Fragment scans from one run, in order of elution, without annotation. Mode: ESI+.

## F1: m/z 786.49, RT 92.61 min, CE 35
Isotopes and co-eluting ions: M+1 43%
Strong [33-100%]: 627.497 / 668.467 / 768.337
Medium [8-33%]: 505.180 / 628.582 / 645.475 / 725.581 / 750.432
Weak [0-8%]: 491.894 / 545.278 / 596.599 / 646.563 / 652.729 / 682.301 / 686.613 / 689.228 / 707.191 / 709.820

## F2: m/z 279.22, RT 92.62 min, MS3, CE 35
Strong [33-100%]: 169.029 / 221.207 / 237.231 / 243.220 / 261.172
Medium [8-33%]: 109.059 / 110.971 / 123.065 / 150.893 / 165.178 / 179.039 / 183.053 / 203.309 / 233.207
Weak [0-8%]: 120.974 / 147.054 / 148.949 / 201.014

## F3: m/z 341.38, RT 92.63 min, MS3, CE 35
Strong [33-100%]: 135.077 / 233.211 / 251.207 / 323.239
Medium [8-33%]: 107.229 / 120.960 / 122.969 / 145.087 / 158.971 / 163.007 / 173.163 / 187.017 / 189.039 / 247.165 / 287.189 / 313.404
Weak [0-8%]: 204.618 / 243.343

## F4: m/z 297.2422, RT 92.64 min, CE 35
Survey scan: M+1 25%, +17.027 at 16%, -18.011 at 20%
Strong [33-100%]: 279.145
Weak [0-8%]: 139.036 / 153.058 / 197.173 / 207.137 / 209.215 / 211.042 / 221.173 / 225.068 / 237.248 / 239.167 / 243.153 / 255.229 / 261.265

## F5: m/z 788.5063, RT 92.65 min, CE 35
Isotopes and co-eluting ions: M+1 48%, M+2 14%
Strong [33-100%]: 752.330 / 770.367
Medium [8-33%]: 491.392 / 611.503 / 614.554 / 629.494 / 632.223 / 654.533 / 672.273 / 734.513 / 769.523
Weak [0-8%]: 603.535 / 628.749 / 630.621 / 646.314 / 647.375 / 670.452 / 771.061

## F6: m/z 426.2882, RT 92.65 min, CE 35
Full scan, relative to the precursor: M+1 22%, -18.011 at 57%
Strong [33-100%]: 408.273
Medium [8-33%]: 281.068 / 325.778 / 327.150 / 336.390 / 339.225 / 380.315 / 381.169 / 398.367 / 409.242
Weak [0-8%]: 148.061 / 185.146 / 236.201 / 313.182 / 314.380 / 386.142 / 390.677 / 395.267

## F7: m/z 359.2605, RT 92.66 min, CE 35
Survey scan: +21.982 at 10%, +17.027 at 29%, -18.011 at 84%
Strong [33-100%]: 341.333
Medium [8-33%]: 251.187 / 265.295
Weak [0-8%]: 135.069 / 187.107 / 233.174 / 235.252 / 247.277 / 311.199 / 315.377 / 323.370

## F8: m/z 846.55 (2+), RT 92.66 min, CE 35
Strong [33-100%]: 746.515 / 828.555
Medium [8-33%]: 535.528 / 606.300 / 646.189 / 646.849 / 710.297 / 728.388 / 792.723 / 810.448
Weak [0-8%]: 478.210 / 538.494 / 567.414 / 670.101 / 685.526 / 743.471 / 744.905 / 1644.082

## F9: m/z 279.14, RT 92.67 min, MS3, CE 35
Strong [33-100%]: 169.038 / 221.121 / 243.219 / 261.234
Medium [8-33%]: 95.000 / 132.881 / 137.143 / 155.131 / 183.030 / 203.188 / 237.075
Weak [0-8%]: 109.094 / 110.967 / 135.192 / 151.118 / 159.157 / 173.231 / 197.513

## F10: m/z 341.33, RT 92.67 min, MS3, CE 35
Strong [33-100%]: 233.101 / 247.330 / 251.218 / 323.294
Medium [8-33%]: 120.914 / 135.122 / 159.165 / 163.137 / 173.079 / 187.162 / 257.216
Weak [0-8%]: 107.021 / 149.204 / 151.272 / 235.504 / 245.243 / 259.187 / 301.270

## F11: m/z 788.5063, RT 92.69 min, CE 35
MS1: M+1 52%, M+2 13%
Strong [33-100%]: 752.357 / 770.393
Medium [8-33%]: 611.483 / 629.429 / 632.231 / 647.205 / 654.486 / 672.397 / 734.455 / 769.508
Weak [0-8%]: 509.150 / 603.616 / 610.740 / 614.268 / 642.003 / 652.670 / 669.217 / 670.370

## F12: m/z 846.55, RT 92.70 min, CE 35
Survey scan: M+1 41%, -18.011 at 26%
Strong [33-100%]: 646.489 / 746.549 / 828.627
Medium [8-33%]: 606.524 / 668.489 / 688.558 / 706.590 / 728.348
Weak [0-8%]: 413.136 / 550.307 / 587.466 / 714.492 / 723.115 / 730.743 / 733.688 / 752.806 / 792.460 / 827.878

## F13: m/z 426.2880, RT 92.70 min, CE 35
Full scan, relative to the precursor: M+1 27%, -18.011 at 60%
Strong [33-100%]: 281.340 / 390.857 / 408.175 / 409.157
Medium [8-33%]: 132.948 / 189.021 / 219.265 / 332.405 / 354.251 / 357.316 / 367.303 / 377.393 / 381.369 / 385.204 / 395.217
Weak [0-8%]: 156.959 / 243.999 / 349.031

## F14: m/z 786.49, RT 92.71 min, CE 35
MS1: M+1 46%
Strong [33-100%]: 668.519 / 768.384
Medium [8-33%]: 505.252 / 627.468 / 628.475 / 645.468 / 750.329
Weak [0-8%]: 333.384 / 350.956 / 392.445 / 410.303 / 594.457 / 601.355 / 608.236 / 644.722 / 725.152 / 749.424 / 769.024

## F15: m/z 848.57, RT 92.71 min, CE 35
Strong [33-100%]: 690.496 / 730.502 / 830.611 / 831.340
Medium [8-33%]: 417.073 / 672.385 / 727.148 / 789.467 / 794.664 / 812.594
Weak [0-8%]: 427.193 / 553.416 / 647.414 / 689.477 / 706.696 / 728.398 / 743.274 / 748.529

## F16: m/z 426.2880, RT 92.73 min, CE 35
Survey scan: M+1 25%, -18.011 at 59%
Strong [33-100%]: 408.214
Medium [8-33%]: 150.981 / 158.921 / 188.214 / 272.047 / 319.332 / 336.245 / 339.129 / 354.178 / 357.132 / 363.279 / 377.019 / 384.795 / 390.393 / 398.361 / 407.474 / 409.219
Weak [0-8%]: 362.355

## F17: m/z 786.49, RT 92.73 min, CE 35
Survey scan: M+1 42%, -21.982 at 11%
Strong [33-100%]: 627.368 / 668.701 / 725.213 / 750.488 / 768.293
Medium [8-33%]: 343.147 / 360.249 / 523.817 / 601.373 / 609.417 / 628.499 / 631.714 / 643.496 / 645.570 / 768.939
Weak [0-8%]: 505.459 / 642.450 / 646.390

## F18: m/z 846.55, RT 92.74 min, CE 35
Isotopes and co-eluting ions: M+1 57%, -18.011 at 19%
Strong [33-100%]: 646.324 / 746.602 / 828.442
Medium [8-33%]: 606.380 / 728.292 / 745.979 / 810.483
Weak [0-8%]: 497.443 / 507.385 / 547.643 / 650.368 / 688.461 / 705.459 / 721.497 / 728.953 / 779.425 / 793.639 / 801.868

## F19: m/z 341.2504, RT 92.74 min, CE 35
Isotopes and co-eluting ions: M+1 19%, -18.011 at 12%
Strong [33-100%]: 323.236
Weak [0-8%]: 120.883 / 142.989 / 149.098 / 159.014 / 169.026 / 172.997 / 182.991 / 187.074 / 196.899 / 205.129 / 211.012 / 247.237 / 287.274 / 295.245 / 299.287 / 305.200 / 313.336

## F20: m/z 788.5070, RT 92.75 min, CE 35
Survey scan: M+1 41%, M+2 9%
Strong [33-100%]: 753.064 / 770.406 / 771.452
Medium [8-33%]: 612.554 / 630.610 / 633.375 / 655.519 / 673.410 / 734.925 / 753.841
Weak [0-8%]: 456.555 / 492.425 / 532.633 / 629.622 / 632.693 / 647.180 / 686.984 / 728.436

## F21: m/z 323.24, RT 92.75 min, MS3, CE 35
Strong [33-100%]: 305.295
Medium [8-33%]: 121.112 / 155.180 / 169.048 / 183.131 / 245.331 / 247.308
Weak [0-8%]: 104.993 / 170.871 / 205.244 / 217.362 / 223.134 / 253.231 / 277.099 / 281.349 / 287.085 / 295.229 / 297.173

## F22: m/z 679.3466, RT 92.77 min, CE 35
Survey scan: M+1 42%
Strong [33-100%]: 255.139
Weak [0-8%]: 198.912 / 227.140 / 237.148 / 273.168 / 447.211 / 476.540 / 517.443 / 609.187 / 615.795 / 644.789 / 660.454 / 661.175

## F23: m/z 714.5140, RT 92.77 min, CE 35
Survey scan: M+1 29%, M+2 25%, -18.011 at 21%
Strong [33-100%]: 360.228 / 405.139 / 515.466 / 531.235 / 561.591 / 573.544 / 575.567 / 602.383 / 633.283 / 643.414 / 695.346 / 695.999 / 697.261
Medium [8-33%]: 490.557 / 542.785 / 548.494 / 586.560 / 594.311

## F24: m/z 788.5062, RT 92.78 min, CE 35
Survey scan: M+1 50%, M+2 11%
Strong [33-100%]: 655.568 / 752.622 / 753.519 / 770.619 / 771.470
Medium [8-33%]: 594.443 / 604.345 / 611.291 / 612.677 / 629.376 / 630.558 / 633.561 / 648.550 / 653.513 / 671.532 / 672.664 / 709.266 / 762.088

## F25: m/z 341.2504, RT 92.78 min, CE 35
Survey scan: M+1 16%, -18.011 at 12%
Strong [33-100%]: 323.295
Medium [8-33%]: 173.078
Weak [0-8%]: 129.000 / 130.988 / 135.071 / 142.940 / 154.920 / 166.989 / 168.987 / 183.076 / 187.085 / 192.986 / 211.051 / 247.196 / 295.172 / 299.022 / 305.239 / 313.107

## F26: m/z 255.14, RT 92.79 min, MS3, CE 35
Strong [33-100%]: 185.016 / 199.086 / 227.280
Medium [8-33%]: 137.283 / 156.975 / 211.264 / 237.279

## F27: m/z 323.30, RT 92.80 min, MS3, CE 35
Strong [33-100%]: 169.039 / 183.090 / 305.318
Medium [8-33%]: 155.149 / 245.327 / 247.228 / 265.464 / 295.342 / 307.400
Weak [0-8%]: 104.844 / 130.979 / 132.854 / 157.257 / 175.178 / 179.185 / 197.013 / 257.167 / 279.459

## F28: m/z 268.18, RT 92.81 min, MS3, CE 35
Strong [33-100%]: 212.151
Weak [0-8%]: 184.095 / 252.109

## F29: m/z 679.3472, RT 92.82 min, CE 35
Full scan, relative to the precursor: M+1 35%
Strong [33-100%]: 255.148
Weak [0-8%]: 237.244 / 531.411 / 564.530 / 660.783 / 661.865

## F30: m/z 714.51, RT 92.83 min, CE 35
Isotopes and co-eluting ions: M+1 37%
Strong [33-100%]: 333.317 / 485.657 / 526.518 / 561.324 / 633.560 / 647.476 / 668.369 / 678.583 / 683.263
Medium [8-33%]: 522.515 / 573.401 / 643.716 / 661.265 / 667.420 / 686.672

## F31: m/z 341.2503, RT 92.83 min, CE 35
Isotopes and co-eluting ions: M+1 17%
Strong [33-100%]: 323.276
Medium [8-33%]: 169.094 / 210.963
Weak [0-8%]: 135.015 / 143.031 / 150.830 / 155.113 / 157.115 / 159.035 / 167.197 / 171.031 / 173.026 / 187.124 / 247.025 / 258.901 / 267.282 / 295.195 / 305.144

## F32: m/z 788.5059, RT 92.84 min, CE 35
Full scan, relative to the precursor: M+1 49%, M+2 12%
Strong [33-100%]: 633.539 / 655.500 / 753.496 / 770.911 / 771.539
Medium [8-33%]: 320.274 / 604.093 / 612.437 / 632.496 / 671.014 / 671.800 / 673.274 / 727.764 / 735.686 / 752.736 / 772.310
Weak [0-8%]: 532.442 / 629.441

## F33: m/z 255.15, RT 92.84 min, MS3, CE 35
Strong [33-100%]: 199.180
Medium [8-33%]: 137.032 / 227.193
Weak [0-8%]: 121.156 / 145.171 / 149.039 / 155.160 / 209.142 / 210.113 / 211.226 / 236.780

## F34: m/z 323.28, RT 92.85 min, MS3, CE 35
Strong [33-100%]: 155.086 / 169.302 / 303.481 / 305.235
Medium [8-33%]: 93.023 / 97.074 / 141.215 / 174.852 / 183.183 / 207.031 / 239.252 / 247.117 / 251.406 / 264.984 / 277.268 / 286.896 / 294.921 / 320.974

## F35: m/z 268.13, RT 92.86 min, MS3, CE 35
Strong [33-100%]: 212.132
Weak [0-8%]: 252.022

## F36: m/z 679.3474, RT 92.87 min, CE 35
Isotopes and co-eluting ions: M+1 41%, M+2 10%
Strong [33-100%]: 255.095
Weak [0-8%]: 409.384 / 561.341 / 614.230 / 643.486 / 662.370

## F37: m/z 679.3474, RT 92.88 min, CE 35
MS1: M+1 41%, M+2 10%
Strong [33-100%]: 255.101
Medium [8-33%]: 256.194
Weak [0-8%]: 201.973 / 247.221 / 311.377 / 367.246 / 418.375 / 483.157 / 526.348 / 532.451 / 570.568 / 601.545 / 635.669 / 643.999 / 645.308 / 661.777 / 662.609 / 668.798

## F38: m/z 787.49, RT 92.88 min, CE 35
Strong [33-100%]: 668.508 / 669.472 / 769.431
Medium [8-33%]: 431.147 / 545.428 / 628.393 / 629.165 / 655.333 / 751.372 / 768.181
Weak [0-8%]: 367.372 / 521.313 / 561.812 / 646.557 / 647.246 / 651.500 / 725.841 / 750.388

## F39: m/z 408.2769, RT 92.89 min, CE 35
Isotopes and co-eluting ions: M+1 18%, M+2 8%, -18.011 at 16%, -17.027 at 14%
Strong [33-100%]: 343.051 / 358.953 / 372.948 / 390.145 / 391.064
Medium [8-33%]: 144.888 / 149.154 / 155.187 / 159.117 / 182.934 / 276.173 / 290.332 / 312.866 / 333.986 / 341.180 / 347.715 / 362.100 / 371.671

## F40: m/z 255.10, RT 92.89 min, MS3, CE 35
Strong [33-100%]: 137.044 / 199.099 / 227.133
Medium [8-33%]: 144.853 / 185.068 / 209.244 / 210.938 / 237.198
Weak [0-8%]: 181.222

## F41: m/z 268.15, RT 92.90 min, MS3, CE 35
Strong [33-100%]: 212.108
Weak [0-8%]: 184.079 / 252.135

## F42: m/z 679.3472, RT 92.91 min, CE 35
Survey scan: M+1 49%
Strong [33-100%]: 255.164 / 256.191
Weak [0-8%]: 209.783 / 247.179 / 335.217 / 406.766 / 516.360 / 519.441 / 581.109 / 614.259 / 618.739 / 643.101 / 649.467 / 661.099

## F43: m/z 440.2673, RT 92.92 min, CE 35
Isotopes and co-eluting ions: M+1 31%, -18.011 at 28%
Strong [33-100%]: 147.072 / 186.994 / 261.120 / 295.124 / 361.975 / 383.473 / 409.364 / 423.433
Medium [8-33%]: 153.063 / 157.197 / 173.221 / 193.215 / 194.869 / 253.935 / 277.321 / 353.241 / 381.126 / 425.130

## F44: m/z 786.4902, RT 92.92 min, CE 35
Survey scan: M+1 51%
Strong [33-100%]: 628.583 / 668.441 / 669.519 / 751.572 / 769.517
Medium [8-33%]: 352.350 / 506.661 / 545.417 / 546.599 / 600.545 / 610.446 / 726.299 / 750.500 / 768.498
Weak [0-8%]: 339.823 / 351.190 / 384.722 / 592.459

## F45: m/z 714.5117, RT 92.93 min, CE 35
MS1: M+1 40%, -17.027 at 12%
Strong [33-100%]: 347.155 / 561.078 / 629.569 / 661.424 / 675.856 / 696.509
Medium [8-33%]: 385.392 / 403.692 / 434.058 / 483.778 / 558.477 / 585.585 / 610.848 / 613.263 / 639.453 / 647.080 / 653.909 / 679.283

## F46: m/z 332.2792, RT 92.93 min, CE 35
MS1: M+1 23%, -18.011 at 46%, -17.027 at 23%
Strong [33-100%]: 279.216 / 283.215 / 313.939
Medium [8-33%]: 195.050 / 220.817 / 230.024 / 253.934 / 266.981 / 272.969 / 278.126 / 291.092 / 296.754 / 300.822 / 315.176
Weak [0-8%]: 168.070 / 201.959 / 276.272 / 304.204

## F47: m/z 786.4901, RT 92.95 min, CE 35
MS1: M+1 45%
Strong [33-100%]: 628.580 / 668.566 / 669.577 / 751.662 / 769.450
Medium [8-33%]: 545.527 / 627.505 / 646.629 / 725.193 / 750.566 / 768.297
Weak [0-8%]: 431.006 / 505.782 / 506.496 / 609.669 / 645.746 / 726.788 / 759.863

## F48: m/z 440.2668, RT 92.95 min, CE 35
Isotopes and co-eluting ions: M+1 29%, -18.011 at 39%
Strong [33-100%]: 157.138 / 212.964 / 422.173
Medium [8-33%]: 111.993 / 192.897 / 200.918 / 314.221 / 335.340 / 339.396 / 353.127 / 373.657 / 383.407 / 399.067 / 404.756 / 421.306 / 423.401 / 424.143 / 425.329

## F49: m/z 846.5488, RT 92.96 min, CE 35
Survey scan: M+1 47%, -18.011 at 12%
Strong [33-100%]: 646.331 / 729.534 / 746.692 / 747.610 / 828.844 / 829.451
Medium [8-33%]: 609.471 / 647.403 / 687.616 / 711.798 / 731.365 / 752.298 / 787.726 / 811.473
Weak [0-8%]: 373.338 / 607.099 / 703.582 / 707.463

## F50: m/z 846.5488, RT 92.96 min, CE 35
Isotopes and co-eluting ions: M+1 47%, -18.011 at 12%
Strong [33-100%]: 690.473 / 748.487 / 812.472 / 830.576 / 831.417
Medium [8-33%]: 648.329 / 727.302 / 730.620 / 794.572 / 829.974
Weak [0-8%]: 436.437 / 549.114 / 555.638 / 575.430 / 729.553 / 732.018 / 757.813 / 769.090

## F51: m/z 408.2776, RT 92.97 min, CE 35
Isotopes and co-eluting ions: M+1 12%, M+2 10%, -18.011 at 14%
Strong [33-100%]: 106.941 / 233.283 / 310.062 / 341.217 / 355.738 / 357.335 / 359.045 / 390.081 / 390.795
Medium [8-33%]: 119.013 / 259.044 / 276.714 / 287.143 / 343.374 / 354.130 / 373.255

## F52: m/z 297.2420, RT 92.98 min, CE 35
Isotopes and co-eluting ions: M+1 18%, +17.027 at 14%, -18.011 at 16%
Strong [33-100%]: 279.250
Weak [0-8%]: 139.035 / 152.995 / 197.096 / 211.016 / 239.155 / 243.210 / 261.262

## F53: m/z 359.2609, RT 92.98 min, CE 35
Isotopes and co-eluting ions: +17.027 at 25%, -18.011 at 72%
Strong [33-100%]: 341.361
Medium [8-33%]: 251.271 / 265.313
Weak [0-8%]: 121.052 / 123.076 / 135.039 / 247.286 / 267.293 / 315.225 / 323.177

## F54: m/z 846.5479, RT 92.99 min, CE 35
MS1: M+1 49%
Strong [33-100%]: 646.352 / 647.370 / 728.558 / 729.374 / 746.624 / 747.572 / 811.443 / 829.627
Medium [8-33%]: 606.492 / 607.253 / 633.102 / 687.958 / 688.640 / 689.599 / 715.568 / 721.909 / 787.587 / 828.352

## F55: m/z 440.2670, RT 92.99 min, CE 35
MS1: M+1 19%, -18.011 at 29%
Strong [33-100%]: 394.039 / 422.414
Medium [8-33%]: 151.115 / 209.057 / 227.134 / 262.997 / 356.977 / 387.098 / 420.754
Weak [0-8%]: 261.221 / 311.115 / 366.345

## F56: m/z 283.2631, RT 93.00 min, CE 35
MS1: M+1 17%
Strong [33-100%]: 247.295 / 265.172
Medium [8-33%]: 108.930 / 149.026 / 207.208 / 225.035
Weak [0-8%]: 95.022 / 97.041 / 121.082 / 135.055 / 183.152 / 191.129 / 205.217 / 211.033 / 229.252 / 238.130 / 255.035 / 266.223

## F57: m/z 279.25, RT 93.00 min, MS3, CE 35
Strong [33-100%]: 221.119 / 261.217
Medium [8-33%]: 123.104 / 168.866 / 173.078 / 182.899 / 203.206 / 237.200 / 243.269
Weak [0-8%]: 96.999 / 108.916 / 137.091 / 149.091 / 179.194 / 209.282 / 223.246 / 233.122 / 235.193

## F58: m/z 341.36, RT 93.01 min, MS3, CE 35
Strong [33-100%]: 135.119 / 173.116 / 233.269 / 247.245 / 251.398 / 323.258
Medium [8-33%]: 106.987 / 121.143 / 145.092 / 159.091 / 177.106 / 187.127 / 215.040 / 245.159 / 271.199 / 312.338
Weak [0-8%]: 191.057 / 201.251

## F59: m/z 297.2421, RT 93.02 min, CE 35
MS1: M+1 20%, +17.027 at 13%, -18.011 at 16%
Strong [33-100%]: 279.155
Weak [0-8%]: 139.021 / 153.123 / 195.063 / 196.910 / 221.164 / 237.221 / 239.117 / 255.275 / 261.329 / 279.994

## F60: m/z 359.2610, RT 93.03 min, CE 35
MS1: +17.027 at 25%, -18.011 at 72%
Strong [33-100%]: 341.325
Medium [8-33%]: 251.245 / 265.299
Weak [0-8%]: 134.926 / 149.151 / 191.022 / 247.257 / 309.216 / 313.191 / 315.259 / 323.224 / 328.771

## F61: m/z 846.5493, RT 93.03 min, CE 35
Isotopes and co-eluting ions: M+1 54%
Strong [33-100%]: 646.340 / 647.447 / 728.225 / 746.439 / 747.263 / 829.647
Medium [8-33%]: 519.557 / 569.531 / 606.663 / 607.649 / 689.399 / 702.417 / 729.648 / 747.872 / 810.935 / 811.596 / 828.295
Weak [0-8%]: 628.881

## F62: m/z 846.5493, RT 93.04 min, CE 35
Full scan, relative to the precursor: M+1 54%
Strong [33-100%]: 690.445 / 730.456 / 812.469 / 830.476 / 831.371
Medium [8-33%]: 416.761 / 507.054 / 590.206 / 647.547 / 648.474 / 716.346 / 729.551 / 747.482 / 748.615 / 794.571 / 813.091 / 829.608
Weak [0-8%]: 710.095

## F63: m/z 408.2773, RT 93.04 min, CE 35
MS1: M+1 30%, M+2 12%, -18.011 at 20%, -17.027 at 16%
Strong [33-100%]: 343.140 / 390.096 / 390.877
Medium [8-33%]: 137.045 / 146.897 / 157.017 / 164.955 / 188.953 / 200.773 / 236.046 / 265.201 / 281.075 / 307.172 / 341.225 / 355.152 / 358.742 / 362.687 / 372.937

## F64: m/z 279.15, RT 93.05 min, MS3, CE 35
Strong [33-100%]: 221.118 / 261.214
Medium [8-33%]: 109.066 / 121.112 / 133.001 / 145.010 / 161.113 / 165.212 / 169.046 / 173.160 / 177.384 / 197.060 / 201.289 / 203.254 / 223.258 / 243.302
Weak [0-8%]: 81.040 / 113.219

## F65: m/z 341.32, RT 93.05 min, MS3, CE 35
Strong [33-100%]: 159.092 / 233.317 / 247.068 / 251.197 / 285.335 / 323.395
Medium [8-33%]: 114.587 / 121.003 / 134.915 / 149.190 / 150.938 / 172.977 / 203.054 / 229.401 / 267.154 / 299.960 / 305.418 / 313.347

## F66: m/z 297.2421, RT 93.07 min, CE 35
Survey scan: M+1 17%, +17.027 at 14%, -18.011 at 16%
Strong [33-100%]: 279.244
Medium [8-33%]: 239.223
Weak [0-8%]: 110.891 / 139.072 / 183.116 / 197.023 / 209.206 / 221.126 / 237.191 / 253.137 / 261.208

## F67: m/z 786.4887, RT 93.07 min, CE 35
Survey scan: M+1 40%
Strong [33-100%]: 668.418 / 750.487 / 768.399
Medium [8-33%]: 545.330 / 627.589 / 645.284
Weak [0-8%]: 351.375 / 505.520 / 601.517 / 609.574 / 626.938 / 628.590 / 686.281 / 701.587 / 725.485 / 726.493 / 732.496 / 769.042

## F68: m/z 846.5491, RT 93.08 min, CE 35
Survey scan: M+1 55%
Strong [33-100%]: 646.452 / 688.651 / 746.657 / 828.535
Medium [8-33%]: 309.707 / 361.247 / 606.553 / 632.488 / 686.503 / 728.637
Weak [0-8%]: 510.436 / 566.402 / 589.639 / 621.705 / 714.606 / 774.598

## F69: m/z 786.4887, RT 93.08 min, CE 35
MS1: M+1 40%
Strong [33-100%]: 629.587 / 632.342 / 669.411 / 670.546 / 734.414 / 752.407 / 769.702 / 770.343
Medium [8-33%]: 611.375 / 614.636 / 646.294 / 647.505 / 654.477 / 672.356 / 694.388 / 751.727 / 771.486
Weak [0-8%]: 603.592

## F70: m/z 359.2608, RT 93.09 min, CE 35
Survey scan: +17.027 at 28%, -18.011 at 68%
Strong [33-100%]: 251.299 / 341.269
Weak [0-8%]: 148.899 / 233.277 / 248.936 / 312.724 / 315.198 / 322.771

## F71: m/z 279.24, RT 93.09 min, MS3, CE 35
Strong [33-100%]: 221.167 / 243.279 / 261.285
Medium [8-33%]: 94.874 / 120.820 / 135.140 / 136.982 / 159.201 / 169.145 / 183.005 / 197.228 / 203.209 / 209.191 / 215.223 / 223.243 / 233.209 / 237.038
Weak [0-8%]: 108.869

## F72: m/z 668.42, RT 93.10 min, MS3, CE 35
Strong [33-100%]: 220.058 / 238.465 / 336.083 / 374.241 / 392.242 / 570.466 / 612.320 / 650.603
Medium [8-33%]: 300.387 / 318.213 / 347.666

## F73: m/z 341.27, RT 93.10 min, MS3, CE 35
Strong [33-100%]: 233.093 / 247.265 / 251.302 / 323.274
Medium [8-33%]: 134.997 / 159.055 / 173.000 / 177.427 / 189.166 / 201.130 / 213.214 / 257.300
Weak [0-8%]: 133.077 / 187.135 / 229.271 / 272.179 / 273.074 / 304.931

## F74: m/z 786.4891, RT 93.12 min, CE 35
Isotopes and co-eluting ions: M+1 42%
Strong [33-100%]: 668.540 / 750.367 / 768.584
Medium [8-33%]: 627.366 / 725.305
Weak [0-8%]: 277.312 / 468.357 / 505.402 / 545.533 / 563.431 / 601.187 / 603.325 / 645.653 / 650.825 / 654.446 / 667.917 / 694.632 / 725.977

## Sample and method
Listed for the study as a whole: food metagenome, blank sample
Mass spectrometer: LTQ-FT (Thermo Fisher Scientific)
Sample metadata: food: Tofu; organism: food metagenome
Data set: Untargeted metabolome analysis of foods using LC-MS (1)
